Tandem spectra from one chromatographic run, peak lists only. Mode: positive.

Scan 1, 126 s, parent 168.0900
MINOR (0-8%): 93.034; 93.070; 118.090; 124.048; 125.986; 147.028; 147.066; 156.020; 161.057
INTERMEDIATE (8-33%): 117.090; 131.105; 150.120
DOMINANT (33-100%): 149.116; 168.089

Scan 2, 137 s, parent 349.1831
MINOR (0-8%): 120.079; 167.070; 203.117; 212.074; 222.052; 242.095; 247.132; 262.092; 341.116; 347.194
INTERMEDIATE (8-33%): 185.080; 186.084; 211.072
DOMINANT (33-100%): 349.181

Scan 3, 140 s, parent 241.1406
INTERMEDIATE (8-33%): 107.086; 132.100; 132.958; 134.095; 147.078; 147.115; 163.075; 177.088; 185.119; 190.070; 203.032; 208.138
DOMINANT (33-100%): 197.127; 241.138

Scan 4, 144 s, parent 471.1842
MINOR (0-8%): 121.026; 168.070; 193.044; 207.060; 209.081; 226.079; 238.041; 243.085; 280.173; 368.181; 378.174; 468.662
INTERMEDIATE (8-33%): 469.165
DOMINANT (33-100%): 471.181

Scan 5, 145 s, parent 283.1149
INTERMEDIATE (8-33%): 110.072; 117.053; 117.091; 151.047; 165.053; 187.048; 191.104; 209.112; 211.089; 265.145; 266.176
DOMINANT (33-100%): 125.098; 281.134; 283.114

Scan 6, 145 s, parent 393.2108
MINOR (0-8%): 123.043; 133.079; 158.086; 183.013; 191.003; 209.076; 223.064; 251.049; 261.146; 266.150; 274.172; 329.175
INTERMEDIATE (8-33%): 177.091
DOMINANT (33-100%): 393.209

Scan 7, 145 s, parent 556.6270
INTERMEDIATE (8-33%): 129.102; 215.136; 253.097; 287.127; 315.126; 337.108; 348.151; 352.160; 365.134; 377.158; 383.205; 462.145
DOMINANT (33-100%): 347.147; 556.623

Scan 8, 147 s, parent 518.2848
MINOR (0-8%): 110.070; 159.108; 215.103; 226.114; 227.090; 237.128; 480.216; 503.292; 509.995; 512.612
INTERMEDIATE (8-33%): 129.101; 187.106; 253.095
DOMINANT (33-100%): 518.280

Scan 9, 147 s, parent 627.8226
MINOR (0-8%): 267.161; 282.091; 284.154; 337.101; 365.187; 410.192; 481.220; 518.619; 551.291; 625.187
INTERMEDIATE (8-33%): 187.107; 365.136
DOMINANT (33-100%): 283.150; 627.816

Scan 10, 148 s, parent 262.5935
INTERMEDIATE (8-33%): 109.063; 111.041; 127.073; 131.085; 137.093; 147.079; 159.116; 173.132; 175.078; 193.088; 199.112; 225.141; 242.079
DOMINANT (33-100%): 251.085

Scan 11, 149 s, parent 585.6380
MINOR (0-8%): 129.101; 159.110; 186.122; 189.086; 203.066; 217.079; 221.074; 253.093; 283.152; 298.139; 333.678; 352.154; 544.796
DOMINANT (33-100%): 585.635

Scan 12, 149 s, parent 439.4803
INTERMEDIATE (8-33%): 238.133; 430.978; 435.731
DOMINANT (33-100%): 106.049; 110.071; 129.100; 221.073; 253.093; 430.470; 430.723; 434.973; 435.225; 435.469; 439.475

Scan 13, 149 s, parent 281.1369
MINOR (0-8%): 105.070; 137.054; 153.086; 166.979; 168.096; 183.112; 184.068; 235.094; 247.129; 279.162
INTERMEDIATE (8-33%): 145.100; 265.138; 279.117
DOMINANT (33-100%): 281.134

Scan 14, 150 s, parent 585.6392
MINOR (0-8%): 217.083; 229.111; 267.152; 269.137; 283.154; 291.086; 326.159; 337.109; 338.100; 480.216; 504.779; 544.300; 571.810
DOMINANT (33-100%): 585.634

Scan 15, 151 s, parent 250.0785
MINOR (0-8%): 115.042; 128.985; 217.134
INTERMEDIATE (8-33%): 107.052; 108.048; 111.977; 115.003; 151.042; 177.005; 184.057; 193.058; 218.124; 231.077
DOMINANT (33-100%): 250.075

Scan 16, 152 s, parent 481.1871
MINOR (0-8%): 211.077; 251.070; 253.086; 433.159
INTERMEDIATE (8-33%): 138.060; 167.075; 204.121; 285.112; 297.110; 316.123; 337.101; 339.124
DOMINANT (33-100%): 137.059; 315.121

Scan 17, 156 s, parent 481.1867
INTERMEDIATE (8-33%): 122.035; 161.057; 166.072; 181.046; 194.074; 271.094; 285.106; 298.115; 307.138; 316.122; 333.093
DOMINANT (33-100%): 137.058; 297.112; 315.121

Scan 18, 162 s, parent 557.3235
MINOR (0-8%): 211.073; 242.107; 339.128; 339.175; 419.102
INTERMEDIATE (8-33%): 140.044; 181.048; 241.106; 337.156; 343.098; 555.648; 557.318
DOMINANT (33-100%): 337.103; 338.107

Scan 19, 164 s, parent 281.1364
MINOR (0-8%): 99.047; 121.101; 140.089; 219.100; 241.189
INTERMEDIATE (8-33%): 123.039; 165.088; 195.102; 219.142; 245.141; 247.140; 251.123; 279.119
DOMINANT (33-100%): 281.135

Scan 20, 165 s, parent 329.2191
MINOR (0-8%): 317.051
INTERMEDIATE (8-33%): 105.031; 124.052; 147.044; 195.133; 207.065; 275.158; 299.091; 311.141; 327.084; 327.138; 327.210
DOMINANT (33-100%): 149.058; 329.218

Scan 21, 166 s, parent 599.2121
INTERMEDIATE (8-33%): 139.041; 151.037; 167.068; 197.083; 245.095; 283.150; 323.140; 337.095; 405.184; 418.152; 423.205; 435.154; 595.314
DOMINANT (33-100%): 599.209

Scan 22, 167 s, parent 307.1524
MINOR (0-8%): 123.045; 128.054; 137.098; 150.977; 195.113; 212.154; 219.019; 265.148
INTERMEDIATE (8-33%): 113.056; 167.069; 181.047; 273.164; 289.145
DOMINANT (33-100%): 307.150

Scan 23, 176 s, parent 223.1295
MINOR (0-8%): 98.976; 118.029; 135.078; 137.096; 163.031; 179.062; 194.004; 214.077; 215.116
INTERMEDIATE (8-33%): 107.071; 163.131; 207.137; 214.123
DOMINANT (33-100%): 223.127

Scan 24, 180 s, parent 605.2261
MINOR (0-8%): 137.057; 167.069; 181.047; 185.038; 197.079; 235.095; 263.125; 291.122; 307.152; 319.114; 320.122; 365.140
INTERMEDIATE (8-33%): 331.113
DOMINANT (33-100%): 603.201

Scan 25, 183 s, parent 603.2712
INTERMEDIATE (8-33%): 167.068; 171.030; 181.047; 209.047; 209.078; 227.059; 245.068; 263.078; 265.140; 291.119; 347.109; 365.136; 416.170
DOMINANT (33-100%): 415.161

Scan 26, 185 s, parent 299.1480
MINOR (0-8%): 133.063; 161.059; 178.095; 183.100; 185.123; 187.105; 268.097; 297.122
INTERMEDIATE (8-33%): 107.048; 177.088; 209.116; 257.247; 267.156
DOMINANT (33-100%): 299.146

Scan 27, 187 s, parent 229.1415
MINOR (0-8%): 97.063; 107.021; 179.064
INTERMEDIATE (8-33%): 109.100; 125.058; 149.059; 151.107; 155.103; 163.109; 191.103; 193.116; 209.153; 215.019
DOMINANT (33-100%): 229.139

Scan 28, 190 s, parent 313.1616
MINOR (0-8%): 105.070; 177.091; 238.094; 253.084; 295.078
INTERMEDIATE (8-33%): 105.033; 107.048; 133.062; 211.074; 237.090; 277.121; 295.132
DOMINANT (33-100%): 149.058; 313.161

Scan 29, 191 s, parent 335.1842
INTERMEDIATE (8-33%): 105.035; 143.086; 150.081; 151.061; 182.107; 246.158; 248.092; 257.075; 297.206; 333.200
DOMINANT (33-100%): 149.059; 150.062; 333.154; 335.184

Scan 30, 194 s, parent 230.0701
MINOR (0-8%): 170.058; 200.110; 209.156; 213.109
INTERMEDIATE (8-33%): 150.062; 195.049; 197.020; 197.067; 209.064; 212.097; 230.072
DOMINANT (33-100%): 105.033; 149.059; 211.095

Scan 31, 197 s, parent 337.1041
MINOR (0-8%): 123.076; 147.117; 154.124; 175.112; 226.100; 228.994; 257.094; 267.133; 274.106; 277.182; 300.113; 300.151
INTERMEDIATE (8-33%): 335.181
DOMINANT (33-100%): 337.103

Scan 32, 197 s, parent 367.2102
MINOR (0-8%): 183.099; 185.111; 223.092; 265.138; 281.115; 293.136; 309.164; 341.140; 349.200; 365.229
INTERMEDIATE (8-33%): 251.125; 365.190; 367.207
DOMINANT (33-100%): 365.135

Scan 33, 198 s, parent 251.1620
MINOR (0-8%): 97.026; 128.059; 131.046; 159.117; 162.131; 175.030; 179.065; 193.124; 210.121; 229.105; 234.100; 249.141
INTERMEDIATE (8-33%): 249.108
DOMINANT (33-100%): 251.160

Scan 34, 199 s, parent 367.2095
MINOR (0-8%): 156.137; 185.115; 195.099; 205.130; 235.133; 243.097; 293.138; 307.142; 310.177; 365.190
INTERMEDIATE (8-33%): 251.123; 309.166
DOMINANT (33-100%): 365.135; 367.206

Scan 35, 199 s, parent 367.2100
MINOR (0-8%): 155.048; 167.072; 185.113; 232.127; 233.111; 235.138; 291.145; 294.153; 310.158
INTERMEDIATE (8-33%): 251.124; 309.164; 365.191; 367.207
DOMINANT (33-100%): 365.135

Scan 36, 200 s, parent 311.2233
DOMINANT (33-100%): 119.077; 127.072; 127.110; 137.061; 149.055; 151.069; 155.107; 160.084; 172.115; 207.097; 227.090; 241.103; 279.104; 293.166

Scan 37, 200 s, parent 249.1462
MINOR (0-8%): 105.072; 121.109; 147.115; 150.042; 188.118; 200.086; 204.095; 207.066; 225.156; 229.159; 231.080; 235.191
INTERMEDIATE (8-33%): 105.033
DOMINANT (33-100%): 249.145

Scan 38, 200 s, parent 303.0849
INTERMEDIATE (8-33%): 94.041; 144.144; 147.025; 168.057; 187.148; 191.107; 203.114; 223.135; 240.156; 241.155; 262.162; 273.117; 301.105
DOMINANT (33-100%): 303.082

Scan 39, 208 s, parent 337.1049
MINOR (0-8%): 112.122; 121.068; 145.050; 160.122; 197.073; 203.054; 240.131; 295.061; 295.129; 308.104; 319.205; 335.144
INTERMEDIATE (8-33%): 335.179
DOMINANT (33-100%): 337.103

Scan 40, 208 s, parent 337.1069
MINOR (0-8%): 132.079; 145.105; 151.038; 153.128; 155.061; 190.119; 225.126; 235.122; 241.078; 294.095; 317.071; 322.039
INTERMEDIATE (8-33%): 335.181
DOMINANT (33-100%): 337.104

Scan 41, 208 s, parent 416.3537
MINOR (0-8%): 128.059; 147.119; 209.116; 263.148; 277.119; 297.123; 314.153; 340.199; 342.086; 379.248; 398.184; 401.214
INTERMEDIATE (8-33%): 243.085
DOMINANT (33-100%): 416.350

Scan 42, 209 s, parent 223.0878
MINOR (0-8%): 104.056; 105.001; 105.034; 138.079; 145.062; 148.986; 196.067; 205.043; 207.140; 212.099; 216.099; 221.109
INTERMEDIATE (8-33%): 105.070
DOMINANT (33-100%): 223.091

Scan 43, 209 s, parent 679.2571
INTERMEDIATE (8-33%): 107.081; 147.113; 151.038; 151.076; 181.047; 233.076; 289.062; 338.109; 366.138; 435.175; 514.134; 582.206
DOMINANT (33-100%): 337.103; 365.135

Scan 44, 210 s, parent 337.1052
MINOR (0-8%): 109.065; 110.975; 118.135; 154.032; 163.112; 177.106; 209.122; 225.123; 234.106; 235.130; 321.166; 335.070
INTERMEDIATE (8-33%): 335.180
DOMINANT (33-100%): 337.102

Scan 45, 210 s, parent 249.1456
MINOR (0-8%): 116.962; 151.066; 157.018; 171.083; 179.046; 187.072; 197.012; 207.120; 224.107; 231.141
INTERMEDIATE (8-33%): 135.085; 203.023; 229.070
DOMINANT (33-100%): 249.145

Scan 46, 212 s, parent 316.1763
INTERMEDIATE (8-33%): 105.032; 106.036; 107.049; 150.063; 158.994; 171.110; 177.089; 185.034; 231.013; 251.095; 267.088; 291.036; 314.163
DOMINANT (33-100%): 149.058

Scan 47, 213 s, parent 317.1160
MINOR (0-8%): 96.020; 158.013; 208.049; 220.999; 259.164
INTERMEDIATE (8-33%): 105.031; 107.049; 150.062; 177.090; 251.093; 300.145; 315.178
DOMINANT (33-100%): 149.058; 317.113

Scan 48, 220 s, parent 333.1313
MINOR (0-8%): 106.037; 108.019; 111.078; 119.044
INTERMEDIATE (8-33%): 105.031; 123.076; 137.058; 150.064; 183.134; 279.196; 297.208; 331.116
DOMINANT (33-100%): 149.059; 333.129

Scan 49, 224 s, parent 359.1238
MINOR (0-8%): 107.046; 137.063; 171.100; 179.066; 237.043; 258.093; 329.100; 330.101; 333.137; 336.109
INTERMEDIATE (8-33%): 105.032; 164.076
DOMINANT (33-100%): 163.075; 359.121

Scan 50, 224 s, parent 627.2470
INTERMEDIATE (8-33%): 103.054; 107.087; 121.064; 152.080; 167.069; 177.053; 183.118; 191.068; 192.075; 263.093; 281.075; 417.154; 418.148
DOMINANT (33-100%): 209.080

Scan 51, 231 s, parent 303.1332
INTERMEDIATE (8-33%): 97.014; 121.066; 206.086; 212.100; 217.093; 223.082; 225.063; 235.079; 236.084; 254.092
DOMINANT (33-100%): 105.032; 215.088; 216.089; 253.090

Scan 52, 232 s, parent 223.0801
MINOR (0-8%): 95.048; 121.064; 162.055; 205.128; 206.071; 207.060; 207.141; 221.153
INTERMEDIATE (8-33%): 105.032; 160.990; 178.999; 197.012; 215.020
DOMINANT (33-100%): 223.079

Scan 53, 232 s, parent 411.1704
MINOR (0-8%): 105.033; 121.022; 160.990; 179.001; 197.010; 214.071; 215.022; 224.080; 232.084; 235.095
INTERMEDIATE (8-33%): 218.085; 223.079; 311.122
DOMINANT (33-100%): 217.082

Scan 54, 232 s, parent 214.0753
MINOR (0-8%): 95.085; 100.938; 109.103; 181.080; 194.131; 197.103; 212.068
INTERMEDIATE (8-33%): 106.035; 123.043; 176.150; 177.087; 196.104
DOMINANT (33-100%): 105.032; 195.100

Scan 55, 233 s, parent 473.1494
INTERMEDIATE (8-33%): 115.055; 175.072; 179.000; 197.009; 215.015; 262.111; 268.083; 298.071; 471.160
DOMINANT (33-100%): 261.108; 279.052; 297.062; 309.144; 310.153

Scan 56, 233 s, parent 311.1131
MINOR (0-8%): 196.056; 275.198; 309.202
INTERMEDIATE (8-33%): 105.032; 160.991; 179.001; 197.011; 215.021; 224.080; 232.086; 251.059; 269.066; 309.149
DOMINANT (33-100%): 223.079

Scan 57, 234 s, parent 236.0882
MINOR (0-8%): 117.000; 160.994; 197.012; 209.060; 215.018; 217.079; 224.079; 232.084; 234.078
INTERMEDIATE (8-33%): 179.000; 223.080; 236.086
DOMINANT (33-100%): 105.033; 163.074

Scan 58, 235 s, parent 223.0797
INTERMEDIATE (8-33%): 105.032; 117.001; 129.071; 137.097; 150.981; 160.988; 197.012; 205.119; 207.097; 207.118; 214.069; 215.022; 221.080
DOMINANT (33-100%): 223.080

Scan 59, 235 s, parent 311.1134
MINOR (0-8%): 251.056; 283.069; 292.185; 309.204
INTERMEDIATE (8-33%): 105.032; 160.988; 179.001; 197.009; 214.072; 215.023; 224.081; 232.084; 269.066
DOMINANT (33-100%): 223.078

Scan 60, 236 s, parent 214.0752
INTERMEDIATE (8-33%): 101.059; 106.034; 123.043; 125.060; 130.057; 171.109; 201.087; 212.195
DOMINANT (33-100%): 105.031; 111.044; 129.053; 147.063; 195.100; 197.117

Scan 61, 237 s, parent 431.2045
MINOR (0-8%): 93.068; 195.102; 197.012; 209.056; 246.102; 248.111; 333.140; 413.159; 415.225
INTERMEDIATE (8-33%): 177.091; 217.081; 238.111; 305.065
DOMINANT (33-100%): 237.108

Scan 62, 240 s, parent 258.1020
MINOR (0-8%): 160.989; 163.106; 215.027; 236.089; 241.134; 256.120
INTERMEDIATE (8-33%): 164.078; 217.082; 240.132; 245.088; 258.098
DOMINANT (33-100%): 105.032; 163.073; 239.126

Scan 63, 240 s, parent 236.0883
MINOR (0-8%): 160.994; 177.087; 197.011; 215.022; 217.080; 232.087; 236.088
INTERMEDIATE (8-33%): 223.079
DOMINANT (33-100%): 105.032; 163.074

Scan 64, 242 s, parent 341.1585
MINOR (0-8%): 106.033; 137.058; 164.076; 181.052; 181.087; 223.130; 244.086; 246.101; 293.039; 307.187; 311.057
INTERMEDIATE (8-33%): 105.032
DOMINANT (33-100%): 163.074; 341.156

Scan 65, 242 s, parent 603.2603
MINOR (0-8%): 157.095; 208.074; 209.154; 258.128; 329.853; 367.134; 368.105; 407.171; 601.213; 601.266
INTERMEDIATE (8-33%): 261.108; 262.112
DOMINANT (33-100%): 365.134; 366.139

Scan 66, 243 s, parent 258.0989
MINOR (0-8%): 106.036; 160.989; 197.011; 197.083; 215.020; 236.087
INTERMEDIATE (8-33%): 117.090; 164.076; 179.000; 240.129
DOMINANT (33-100%): 105.033; 163.074; 239.127; 258.101

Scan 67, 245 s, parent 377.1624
MINOR (0-8%): 109.101; 275.085; 279.079; 302.086; 332.056; 359.224; 361.237
INTERMEDIATE (8-33%): 178.999; 215.021; 277.076; 295.083; 375.175; 375.210
DOMINANT (33-100%): 258.101

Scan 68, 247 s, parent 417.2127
INTERMEDIATE (8-33%): 145.047; 167.068; 167.144; 200.105; 201.108; 202.112; 213.111; 217.106; 222.104; 223.091; 223.126; 285.160; 399.197
DOMINANT (33-100%): 199.095

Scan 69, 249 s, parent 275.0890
MINOR (0-8%): 127.042; 135.081; 138.126; 147.115; 149.131; 165.091; 173.134; 176.081; 195.138; 209.050; 257.101; 257.254
INTERMEDIATE (8-33%): 217.082
DOMINANT (33-100%): 275.088

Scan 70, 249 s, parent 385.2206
INTERMEDIATE (8-33%): 105.031; 155.102; 165.053; 179.070; 183.103; 217.121; 229.140; 277.126; 288.101; 291.167; 365.228; 367.121; 367.247
DOMINANT (33-100%): 385.218

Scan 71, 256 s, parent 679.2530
MINOR (0-8%): 131.081; 259.068; 344.149; 386.245; 448.237; 452.676
INTERMEDIATE (8-33%): 248.135; 338.108; 366.135; 561.324; 577.324; 677.388
DOMINANT (33-100%): 337.104; 365.133

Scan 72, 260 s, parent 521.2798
INTERMEDIATE (8-33%): 179.001; 183.070; 197.013; 215.021; 219.089; 237.099; 293.087; 378.169; 396.176; 451.488; 484.255; 519.324
DOMINANT (33-100%): 377.163; 395.171

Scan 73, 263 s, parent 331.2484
INTERMEDIATE (8-33%): 109.063; 139.111; 157.118; 177.128; 203.130; 236.090; 257.192; 277.215; 293.208; 296.225; 312.227
DOMINANT (33-100%): 105.034; 149.058; 295.224

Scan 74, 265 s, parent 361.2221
MINOR (0-8%): 125.095; 140.122; 144.107; 155.105; 194.093; 199.077; 201.112; 223.151; 271.153; 343.208; 359.252
INTERMEDIATE (8-33%): 105.032; 143.105
DOMINANT (33-100%): 163.074

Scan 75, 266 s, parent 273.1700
INTERMEDIATE (8-33%): 95.048; 101.059; 119.086; 129.053; 137.094; 175.057; 184.098; 255.152; 271.183; 273.166
DOMINANT (33-100%): 111.043; 165.088; 183.100; 201.111

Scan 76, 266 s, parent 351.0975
MINOR (0-8%): 149.055; 178.091; 189.126; 203.122; 253.105; 277.218; 295.225; 313.199; 333.223; 349.161
INTERMEDIATE (8-33%): 105.032; 177.089; 349.197
DOMINANT (33-100%): 351.095

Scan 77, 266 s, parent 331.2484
INTERMEDIATE (8-33%): 113.095; 150.061; 155.108; 157.121; 178.095; 201.112; 275.202; 277.213; 293.208; 296.231
DOMINANT (33-100%): 105.031; 149.059; 177.089; 295.225

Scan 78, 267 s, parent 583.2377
INTERMEDIATE (8-33%): 133.084; 145.099; 146.091; 168.092; 201.125; 221.140; 267.160; 275.081; 523.212; 551.326; 580.352; 581.294
DOMINANT (33-100%): 581.360; 583.233

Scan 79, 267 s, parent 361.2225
MINOR (0-8%): 103.054; 106.035; 162.030; 213.114; 222.109; 273.157; 282.160; 359.217
INTERMEDIATE (8-33%): 164.077; 201.110
DOMINANT (33-100%): 105.033; 143.105; 163.074; 271.151

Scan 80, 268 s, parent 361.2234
MINOR (0-8%): 189.114; 190.119; 211.033; 267.146; 286.109; 359.172
INTERMEDIATE (8-33%): 144.108; 164.078; 201.111; 271.154; 343.202
DOMINANT (33-100%): 105.033; 143.104; 163.074

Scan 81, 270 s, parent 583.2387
MINOR (0-8%): 183.114
INTERMEDIATE (8-33%): 128.061; 159.114; 311.860; 347.189; 350.213; 390.119; 407.062; 420.508; 525.225; 580.356; 581.289; 581.360
DOMINANT (33-100%): 583.233

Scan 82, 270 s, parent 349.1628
MINOR (0-8%): 161.132; 203.071; 207.100; 227.125; 253.147; 261.185; 269.116; 299.177; 312.218; 321.091; 331.219
INTERMEDIATE (8-33%): 347.174; 347.216
DOMINANT (33-100%): 349.159

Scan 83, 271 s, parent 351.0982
MINOR (0-8%): 93.074; 105.032; 114.067; 123.042; 125.100; 178.091; 183.095; 255.138; 313.073; 335.215; 349.160; 349.195
INTERMEDIATE (8-33%): 177.090
DOMINANT (33-100%): 351.096

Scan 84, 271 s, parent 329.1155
MINOR (0-8%): 91.054; 157.085; 175.105; 178.092; 209.115; 233.110; 275.045; 286.277; 311.218; 327.074
INTERMEDIATE (8-33%): 105.032; 106.034; 149.057
DOMINANT (33-100%): 177.089

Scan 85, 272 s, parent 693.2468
MINOR (0-8%): 123.049; 124.081; 165.073; 319.145; 525.790; 543.831; 565.339
INTERMEDIATE (8-33%): 105.033; 177.088; 261.160; 352.096; 365.132; 691.304
DOMINANT (33-100%): 351.094

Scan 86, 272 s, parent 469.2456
DOMINANT (33-100%): 92.054; 95.081; 102.064; 107.083; 122.103; 137.059; 191.107; 261.112; 280.166; 284.150; 396.136; 431.255; 451.212; 467.263

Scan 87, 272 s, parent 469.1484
MINOR (0-8%): 144.108; 193.080; 209.151; 261.108; 262.103; 297.062; 351.206; 433.294; 453.273; 453.320; 466.247; 467.189; 467.260
DOMINANT (33-100%): 469.146

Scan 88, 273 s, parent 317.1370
MINOR (0-8%): 215.107; 283.852; 285.707; 315.149
INTERMEDIATE (8-33%): 105.032; 106.035; 150.065; 178.094; 223.162; 279.196; 297.062; 315.183
DOMINANT (33-100%): 149.058; 317.136

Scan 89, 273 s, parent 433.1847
MINOR (0-8%): 142.101; 177.088; 253.138; 317.099; 395.172; 395.245; 396.243; 400.248; 431.238
INTERMEDIATE (8-33%): 227.129; 229.143; 245.136; 399.240
DOMINANT (33-100%): 433.181

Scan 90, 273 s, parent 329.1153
MINOR (0-8%): 236.094; 239.104; 255.042; 261.127
INTERMEDIATE (8-33%): 105.033; 105.068; 107.087; 149.093; 177.090; 189.111; 210.112; 291.193; 327.077
DOMINANT (33-100%): 149.059

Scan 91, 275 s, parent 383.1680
MINOR (0-8%): 155.063; 215.110; 248.152; 288.104; 301.161
INTERMEDIATE (8-33%): 122.098; 253.043; 263.127; 277.159; 284.030; 323.145; 381.184; 381.226
DOMINANT (33-100%): 383.167

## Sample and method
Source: Homo sapiens
Instrument: maXis
Material: skin swab
Study: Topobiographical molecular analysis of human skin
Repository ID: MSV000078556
